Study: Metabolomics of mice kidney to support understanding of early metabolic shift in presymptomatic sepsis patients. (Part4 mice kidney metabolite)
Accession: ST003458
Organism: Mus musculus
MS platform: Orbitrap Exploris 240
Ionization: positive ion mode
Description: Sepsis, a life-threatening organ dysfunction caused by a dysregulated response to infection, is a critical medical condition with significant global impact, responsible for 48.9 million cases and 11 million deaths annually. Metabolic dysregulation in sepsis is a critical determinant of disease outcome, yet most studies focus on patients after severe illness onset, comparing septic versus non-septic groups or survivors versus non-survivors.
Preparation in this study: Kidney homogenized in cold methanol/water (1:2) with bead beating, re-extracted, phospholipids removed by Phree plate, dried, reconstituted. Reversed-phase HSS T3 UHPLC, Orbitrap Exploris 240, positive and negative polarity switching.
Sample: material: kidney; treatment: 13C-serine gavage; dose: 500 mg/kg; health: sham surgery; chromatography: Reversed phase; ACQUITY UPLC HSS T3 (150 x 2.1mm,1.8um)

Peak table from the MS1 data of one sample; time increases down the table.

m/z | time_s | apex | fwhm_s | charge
260.130 | 388 | 6.3e5 | 3 | -
596.583 | 388 | 4.5e5 | 3 | 2
506.829 | 388 | 4.2e5 | 3 | -
694.341 | 388 | 4.2e5 | 3 | 2
389.588 | 388 | 3.7e5 | 5 | 3
619.979 | 388 | 3.6e5 | 3 | 3
599.849 | 388 | 3.5e5 | 2 | -
756.947 | 388 | 2.9e5 | 3 | 2
653.346 | 388 | 2.7e5 | 3 | -
156.102 | 388 | 2.5e5 | 3 | -
528.291 | 388 | 1.9e5 | 3 | -
282.112 | 388 | 1.8e5 | 3 | -
130.050 | 388 | 1.5e5 | 3 | -
334.141 | 388 | 1.5e5 | 5 | -
567.291 | 388 | 1.0e6 | 3 | 3
819.124 | 388 | 4.9e5 | 3 | -
543.633 | 388 | 3.4e5 | 2 | -
819.457 | 388 | 2.9e5 | 3 | -
850.434 | 388 | 2.5e5 | 3 | -
477.271 | 388 | 2.2e5 | 3 | -
727.092 | 388 | 1.6e5 | 3 | -
761.434 | 388 | 1.4e5 | 3 | -
276.134 | 389 | 1.5e6 | 3 | -
249.127 | 389 | 7.8e5 | 2 | -
298.116 | 389 | 5.6e5 | 2 | -
371.228 | 389 | 5.5e5 | 3 | -
573.817 | 389 | 5.5e5 | 3 | 2
86.096 | 389 | 5.5e5 | 3 | -
474.293 | 389 | 4.1e5 | 3 | -
841.423 | 389 | 3.9e5 | 3 | 3
496.274 | 389 | 2.5e5 | 3 | -
624.985 | 389 | 2.1e5 | 3 | -
328.196 | 389 | 2.1e5 | 3 | -
778.049 | 389 | 1.7e5 | 3 | 3
420.256 | 390 | 1.0e6 | 3 | -
420.006 | 390 | 9.1e5 | 3 | 2
117.070 | 390 | 7.3e5 | 3 | -
430.244 | 390 | 7.1e5 | 3 | -
205.083 | 390 | 5.9e5 | 4 | -
430.263 | 390 | 3.7e5 | 3 | -
503.277 | 390 | 3.0e5 | 3 | -
625.843 | 390 | 2.8e5 | 4 | 2
752.436 | 390 | 2.6e5 | 3 | 2
812.482 | 390 | 2.3e5 | 3 | 2
417.565 | 390 | 1.4e5 | 3 | -
478.319 | 390 | 6.8e5 | 2 | -
627.839 | 390 | 5.6e5 | 3 | -
823.110 | 390 | 4.4e5 | 3 | -
683.854 | 390 | 4.0e5 | 3 | 2
808.419 | 390 | 3.5e5 | 3 | -
393.693 | 390 | 3.5e5 | 3 | -
492.818 | 390 | 3.1e5 | 3 | -
790.662 | 390 | 2.9e5 | 3 | -
330.143 | 390 | 2.5e5 | 3 | -
781.151 | 390 | 1.9e5 | 2 | 1
790.410 | 390 | 1.6e5 | 3 | 2
158.118 | 390 | 1.4e5 | 7 | -
295.165 | 391 | 1.4e6 | 3 | 1
787.955 | 391 | 1.2e6 | 3 | 2
387.260 | 391 | 7.1e5 | 5 | -
616.331 | 391 | 7.1e5 | 3 | 1
603.001 | 391 | 4.7e5 | 3 | 3
457.756 | 391 | 4.4e5 | 3 | -
414.248 | 391 | 3.8e5 | 4 | -
130.086 | 391 | 3.6e5 | 3 | -
808.671 | 391 | 2.7e5 | 3 | -
200.128 | 391 | 2.0e5 | 3 | -
660.356 | 391 | 1.9e5 | 3 | -
798.948 | 391 | 1.7e5 | 4 | -
808.922 | 391 | 1.6e5 | 4 | -
632.931 | 391 | 1.4e5 | 3 | -
666.430 | 391 | 1.3e5 | 3 | -
316.212 | 392 | 1.1e6 | 3 | -
287.137 | 392 | 9.6e5 | 3 | -
282.142 | 392 | 7.4e5 | 3 | -
174.149 | 392 | 6.4e5 | 3 | -
673.358 | 392 | 6.0e5 | 3 | 2
636.357 | 392 | 5.8e5 | 3 | 3
665.336 | 392 | 5.4e5 | 3 | 2
446.260 | 392 | 5.3e5 | 3 | -
288.192 | 392 | 4.0e5 | 3 | -
526.961 | 392 | 3.3e5 | 3 | 3
535.939 | 392 | 3.2e5 | 3 | -
166.086 | 392 | 3.0e5 | 3 | -
606.357 | 392 | 2.9e5 | 3 | -
310.174 | 392 | 2.7e5 | 3 | -
401.287 | 392 | 2.3e5 | 3 | -
783.390 | 392 | 2.3e5 | 3 | -
185.128 | 392 | 2.2e5 | 3 | -
782.723 | 392 | 1.9e5 | 4 | -
477.770 | 392 | 1.9e5 | 4 | -
497.954 | 392 | 1.9e5 | 3 | -
409.242 | 392 | 1.8e5 | 5 | -
297.191 | 392 | 1.6e5 | 3 | -
572.296 | 392 | 1.3e5 | 3 | -
314.218 | 392 | 1.3e5 | 5 | -
534.296 | 392 | 7.4e5 | 3 | 2
787.913 | 392 | 5.0e5 | 3 | 2
682.631 | 392 | 4.7e5 | 3 | -
386.719 | 392 | 4.5e5 | 3 | -
508.238 | 392 | 3.8e5 | 3 | -
601.288 | 392 | 3.6e5 | 3 | -
414.188 | 392 | 2.3e5 | 3 | -
195.088 | 392 | 2.3e5 | 3 | -
366.202 | 392 | 1.7e5 | 5 | -
418.264 | 392 | 1.6e5 | 3 | -
641.364 | 392 | 1.3e5 | 4 | -
738.716 | 393 | 1.4e6 | 3 | 3
296.158 | 393 | 7.5e5 | 3 | -
636.825 | 393 | 7.4e5 | 3 | 2
503.325 | 393 | 7.4e5 | 3 | -
554.539 | 393 | 7.4e5 | 3 | -
252.166 | 393 | 6.9e5 | 3 | -
256.166 | 393 | 6.4e5 | 3 | -
257.150 | 393 | 6.4e5 | 3 | -
554.288 | 393 | 6.1e5 | 3 | 2
682.380 | 393 | 5.1e5 | 3 | 1
429.584 | 393 | 4.0e5 | 3 | 3
372.202 | 393 | 3.7e5 | 3 | -
682.131 | 393 | 3.1e5 | 3 | 1
643.872 | 393 | 3.0e5 | 3 | -
659.033 | 393 | 2.3e5 | 3 | -
127.112 | 393 | 1.7e5 | 3 | -
586.979 | 394 | 1.4e6 | 3 | 3
522.289 | 394 | 1.3e6 | 3 | 3
554.987 | 394 | 7.5e5 | 3 | 3
629.994 | 394 | 7.2e5 | 3 | 3
488.308 | 394 | 6.1e5 | 3 | 1
255.132 | 394 | 5.9e5 | 3 | -
782.931 | 394 | 5.1e5 | 3 | 2
285.124 | 394 | 4.9e5 | 3 | -
478.272 | 394 | 3.1e5 | 3 | -
735.261 | 394 | 3.0e5 | 3 | -
440.486 | 394 | 3.0e5 | 3 | -
164.074 | 394 | 2.9e5 | 3 | -
405.253 | 394 | 2.5e5 | 3 | -
882.310 | 394 | 2.3e5 | 3 | -
472.290 | 394 | 2.3e5 | 5 | -
881.910 | 394 | 2.2e5 | 3 | -
882.110 | 394 | 2.1e5 | 3 | -
735.594 | 394 | 2.0e5 | 3 | -
345.213 | 394 | 2.0e5 | 3 | -
693.377 | 394 | 1.4e5 | 3 | -
582.056 | 394 | 6.0e5 | 3 | -
461.334 | 394 | 5.9e5 | 2 | -
332.218 | 394 | 5.7e5 | 3 | -
581.806 | 394 | 4.7e5 | 3 | 2
72.081 | 394 | 3.7e5 | 6 | -
651.917 | 394 | 2.9e5 | 3 | 2
199.144 | 394 | 2.3e5 | 3 | -
223.154 | 394 | 2.3e5 | 7 | -
201.123 | 394 | 1.8e5 | 5 | -
548.639 | 394 | 1.6e5 | 3 | 3
260.160 | 395 | 1.0e6 | 3 | -
282.142 | 395 | 1.0e6 | 3 | -
329.150 | 395 | 7.2e5 | 3 | -
475.349 | 395 | 4.5e5 | 3 | -
568.646 | 395 | 3.8e5 | 3 | 3
667.341 | 395 | 3.1e5 | 3 | -
875.031 | 395 | 2.8e5 | 2 | -
697.705 | 395 | 2.8e5 | 3 | 3
557.793 | 395 | 1.4e5 | 3 | -
86.096 | 396 | 1.5e6 | 3 | -
489.365 | 396 | 8.4e5 | 3 | -
558.832 | 396 | 8.0e5 | 3 | 2
489.275 | 396 | 7.8e5 | 3 | 2
295.165 | 396 | 7.4e5 | 3 | -
399.260 | 396 | 4.1e5 | 3 | -
302.207 | 396 | 4.0e5 | 3 | -
846.470 | 396 | 3.1e5 | 3 | -
549.783 | 396 | 1.2e6 | 3 | 2
637.078 | 396 | 1.1e6 | 3 | -
368.216 | 396 | 1.0e6 | 3 | -
296.158 | 396 | 9.9e5 | 3 | -
636.827 | 396 | 9.6e5 | 3 | -
256.166 | 396 | 9.6e5 | 3 | -
257.150 | 396 | 8.8e5 | 3 | -
637.679 | 396 | 8.5e5 | 3 | -
415.219 | 396 | 8.1e5 | 3 | -
336.192 | 396 | 7.2e5 | 3 | -
497.480 | 396 | 6.5e5 | 3 | 2
638.014 | 396 | 4.7e5 | 3 | -
490.287 | 396 | 4.2e5 | 3 | -
358.174 | 396 | 3.8e5 | 2 | -
574.318 | 396 | 3.7e5 | 3 | -
288.192 | 396 | 3.5e5 | 3 | -
422.761 | 396 | 3.4e5 | 3 | -
644.909 | 396 | 3.0e5 | 3 | -
437.201 | 396 | 2.9e5 | 3 | -
699.919 | 396 | 2.5e5 | 3 | -
225.160 | 396 | 2.4e5 | 3 | -
213.160 | 396 | 2.2e5 | 8 | -
187.108 | 396 | 2.0e5 | 3 | -
553.840 | 396 | 2.0e5 | 3 | -
511.794 | 396 | 1.8e5 | 3 | -
143.118 | 396 | 1.8e5 | 5 | -
751.379 | 396 | 1.6e5 | 3 | -
716.895 | 397 | 1.3e6 | 3 | 2
478.266 | 397 | 1.0e6 | 3 | 3
413.756 | 397 | 7.9e5 | 3 | 2
518.801 | 397 | 6.8e5 | 3 | -
561.300 | 397 | 6.3e5 | 3 | -
561.550 | 397 | 5.1e5 | 3 | -
758.963 | 397 | 3.6e5 | 3 | -
171.102 | 397 | 2.7e5 | 8 | -
759.075 | 397 | 2.6e5 | 3 | -
795.424 | 397 | 2.4e5 | 3 | -
759.298 | 397 | 1.7e5 | 3 | -
411.222 | 397 | 1.4e5 | 4 | -
111.080 | 397 | 1.3e5 | 13 | -
623.842 | 398 | 1.1e6 | 4 | 2
255.132 | 398 | 1.1e6 | 3 | -
553.660 | 398 | 7.4e5 | 3 | 3
485.801 | 398 | 5.4e5 | 3 | -
524.794 | 398 | 5.3e5 | 3 | 2
373.245 | 398 | 5.3e5 | 3 | -
187.097 | 398 | 3.3e5 | 3 | -
747.729 | 398 | 3.2e5 | 3 | 3
559.853 | 398 | 3.1e5 | 3 | -
584.802 | 398 | 2.3e5 | 3 | -
499.274 | 398 | 2.2e5 | 3 | -
568.346 | 398 | 2.1e5 | 3 | -
209.078 | 398 | 2.1e5 | 3 | -
462.291 | 398 | 1.5e5 | 3 | -
399.128 | 398 | 1.4e6 | 3 | -
623.592 | 398 | 8.2e5 | 5 | 2
76.039 | 398 | 7.9e5 | 3 | -
346.180 | 398 | 6.6e5 | 3 | -
746.135 | 398 | 5.5e5 | 3 | 3
671.446 | 398 | 5.1e5 | 3 | -
560.103 | 398 | 4.4e5 | 3 | -
157.133 | 398 | 3.8e5 | 3 | -
185.128 | 398 | 3.8e5 | 3 | -
553.274 | 398 | 3.7e5 | 3 | 3
829.758 | 398 | 3.6e5 | 3 | 3
514.982 | 398 | 3.3e5 | 3 | -
845.438 | 398 | 3.0e5 | 3 | -
622.822 | 398 | 3.0e5 | 3 | -
829.408 | 398 | 2.7e5 | 3 | -
845.188 | 398 | 2.3e5 | 3 | -
831.123 | 398 | 2.2e5 | 3 | 3
676.553 | 398 | 2.0e5 | 3 | -
283.127 | 398 | 1.8e5 | 3 | -
635.279 | 398 | 1.7e5 | 3 | -
871.746 | 398 | 1.5e5 | 3 | -
652.368 | 398 | 1.4e5 | 5 | -
662.347 | 399 | 1.5e6 | 3 | 3
668.875 | 399 | 9.3e5 | 3 | 2
328.223 | 399 | 8.4e5 | 3 | -
754.918 | 399 | 6.5e5 | 3 | 2
675.387 | 399 | 5.0e5 | 3 | 3
334.223 | 399 | 4.4e5 | 3 | -
212.118 | 399 | 3.4e5 | 3 | -
281.099 | 399 | 3.2e5 | 3 | -
590.319 | 399 | 2.7e5 | 3 | -
262.165 | 399 | 2.5e5 | 3 | -
507.043 | 399 | 2.5e5 | 3 | -
359.229 | 399 | 2.4e5 | 5 | -
499.476 | 399 | 1.8e5 | 3 | -
786.156 | 399 | 1.7e5 | 4 | -
382.245 | 400 | 1.4e6 | 3 | -
203.139 | 400 | 9.0e5 | 3 | -
612.312 | 400 | 8.0e5 | 3 | 3
225.121 | 400 | 7.6e5 | 3 | -
906.974 | 400 | 6.5e5 | 3 | 2
853.976 | 400 | 5.6e5 | 3 | -
623.626 | 400 | 3.4e5 | 3 | -
404.227 | 400 | 3.3e5 | 3 | -
317.227 | 400 | 2.7e5 | 5 | -
413.276 | 400 | 2.1e5 | 3 | -
179.064 | 400 | 1.3e5 | 129 | -
375.203 | 400 | 3.4e5 | 5 | -
521.748 | 400 | 3.1e5 | 5 | -
590.968 | 400 | 2.3e5 | 3 | -
918.471 | 400 | 2.0e5 | 3 | -
435.273 | 400 | 1.9e5 | 3 | -
199.126 | 400 | 1.8e5 | 23 | -
725.468 | 400 | 1.4e5 | 5 | -
524.782 | 401 | 1.4e6 | 3 | 2
86.096 | 401 | 1.3e6 | 3 | -
813.931 | 401 | 8.7e5 | 3 | 2
534.310 | 401 | 7.8e5 | 3 | -
568.831 | 401 | 6.2e5 | 3 | -
261.144 | 401 | 5.7e5 | 3 | -
241.094 | 401 | 5.6e5 | 3 | -
379.556 | 401 | 5.4e5 | 2 | -
172.097 | 401 | 5.3e5 | 3 | -
813.681 | 401 | 4.9e5 | 3 | 2
463.751 | 401 | 4.5e5 | 3 | -
601.356 | 401 | 4.2e5 | 4 | 2
689.357 | 401 | 3.4e5 | 3 | -
267.134 | 402 | 1.3e6 | 3 | -
375.130 | 402 | 1.3e6 | 3 | -
594.312 | 402 | 1.1e6 | 3 | 2
643.733 | 402 | 9.7e5 | 2 | -
596.290 | 402 | 9.6e5 | 3 | 2
783.737 | 402 | 9.3e5 | 3 | 3
596.039 | 402 | 8.4e5 | 3 | 2
588.306 | 402 | 8.3e5 | 3 | 2
397.112 | 402 | 7.6e5 | 3 | -
609.657 | 402 | 7.6e5 | 3 | 3
794.382 | 402 | 7.5e5 | 2 | 3
588.556 | 402 | 7.3e5 | 2 | -
588.055 | 402 | 5.9e5 | 3 | -
599.652 | 402 | 5.0e5 | 3 | 3
644.134 | 402 | 4.2e5 | 2 | -
289.116 | 402 | 3.6e5 | 3 | -
483.647 | 402 | 2.8e5 | 6 | 3
779.086 | 402 | 2.8e5 | 3 | 3
595.789 | 402 | 2.6e5 | 3 | -
601.785 | 402 | 2.4e5 | 3 | -
801.710 | 402 | 2.3e5 | 3 | -
749.389 | 402 | 2.3e5 | 3 | -
802.380 | 402 | 2.2e5 | 3 | -
264.143 | 402 | 2.1e5 | 3 | -
116.986 | 402 | 1.5e5 | 64 | -
685.404 | 402 | 1.4e5 | 7 | -
186.112 | 402 | 1.3e5 | 3 | -
332.218 | 402 | 1.3e6 | 3 | -
674.051 | 402 | 9.1e5 | 3 | 3
297.127 | 402 | 8.4e5 | 3 | -
670.910 | 402 | 8.4e5 | 3 | 2
643.933 | 402 | 5.9e5 | 3 | -
670.657 | 402 | 5.8e5 | 3 | 2
732.183 | 402 | 5.1e5 | 3 | -
643.532 | 402 | 5.0e5 | 3 | -
894.207 | 402 | 4.4e5 | 3 | -
354.200 | 402 | 4.1e5 | 3 | -
732.434 | 402 | 3.7e5 | 3 | -
506.041 | 402 | 3.7e5 | 3 | -
505.790 | 402 | 3.6e5 | 2 | -
267.180 | 402 | 3.6e5 | 6 | -
412.210 | 402 | 3.0e5 | 3 | -
789.412 | 402 | 2.8e5 | 2 | -
601.534 | 402 | 2.5e5 | 3 | -
644.333 | 402 | 2.2e5 | 5 | -
165.091 | 402 | 2.0e5 | 7 | -
724.966 | 402 | 1.4e5 | 5 | -
696.169 | 403 | 1.5e6 | 3 | 2
586.063 | 403 | 1.4e6 | 3 | 2
275.160 | 403 | 1.2e6 | 3 | -
781.082 | 403 | 9.9e5 | 3 | 3
269.147 | 403 | 9.3e5 | 3 | -
695.919 | 403 | 9.3e5 | 3 | 2
336.542 | 403 | 5.5e5 | 3 | 3
586.815 | 403 | 4.8e5 | 3 | -
297.142 | 403 | 4.5e5 | 3 | -
628.664 | 403 | 4.2e5 | 3 | -
73.065 | 403 | 3.6e5 | 4 | -
765.402 | 403 | 3.1e5 | 5 | -
927.557 | 403 | 2.9e5 | 3 | 3
627.598 | 403 | 2.6e5 | 3 | -
627.347 | 403 | 2.5e5 | 4 | -
765.149 | 403 | 2.3e5 | 3 | 2
143.107 | 403 | 2.3e5 | 19 | -
702.716 | 403 | 1.3e5 | 3 | 3
504.310 | 404 | 7.0e5 | 3 | 2
275.113 | 404 | 6.1e5 | 7 | -
186.149 | 404 | 6.0e5 | 3 | -
226.144 | 404 | 4.8e5 | 3 | -
471.756 | 404 | 3.6e5 | 3 | 2
393.755 | 404 | 3.5e5 | 5 | 2
710.377 | 404 | 3.3e5 | 3 | -
309.181 | 404 | 3.1e5 | 3 | -
735.687 | 404 | 2.7e5 | 3 | -
557.137 | 404 | 2.1e5 | 3 | -
578.338 | 404 | 1.9e5 | 4 | -
723.605 | 404 | 1.6e5 | 3 | -
627.096 | 404 | 1.5e5 | 4 | -
129.091 | 404 | 1.4e5 | 5 | -
400.185 | 404 | 1.4e5 | 3 | -
407.265 | 404 | 1.4e5 | 5 | -
318.181 | 404 | 1.3e6 | 3 | -
357.215 | 404 | 9.3e5 | 4 | 2
713.422 | 404 | 7.1e5 | 4 | 1
646.536 | 404 | 7.1e5 | 3 | -
646.738 | 404 | 6.3e5 | 3 | -
679.757 | 404 | 4.5e5 | 3 | 3
510.320 | 404 | 3.8e5 | 3 | -
510.069 | 404 | 3.4e5 | 3 | -
378.203 | 404 | 3.4e5 | 3 | -
306.191 | 404 | 3.3e5 | 3 | -
684.402 | 404 | 2.4e5 | 3 | -
699.924 | 404 | 2.4e5 | 3 | -
682.661 | 404 | 1.5e5 | 3 | -
338.205 | 405 | 1.1e6 | 3 | -
807.918 | 405 | 8.0e5 | 3 | 2
662.884 | 405 | 6.7e5 | 3 | 2
340.260 | 405 | 5.4e5 | 3 | -
807.668 | 405 | 5.3e5 | 3 | 2
646.335 | 405 | 5.2e5 | 3 | -
683.338 | 405 | 4.3e5 | 2 | 3
646.937 | 405 | 4.2e5 | 3 | -
206.154 | 405 | 3.8e5 | 3 | -
285.124 | 405 | 3.7e5 | 3 | -
123.117 | 405 | 3.2e5 | 3 | -
380.218 | 405 | 3.0e5 | 3 | -
490.246 | 405 | 2.6e5 | 3 | -
402.200 | 405 | 2.5e5 | 5 | -
744.395 | 405 | 2.3e5 | 3 | -
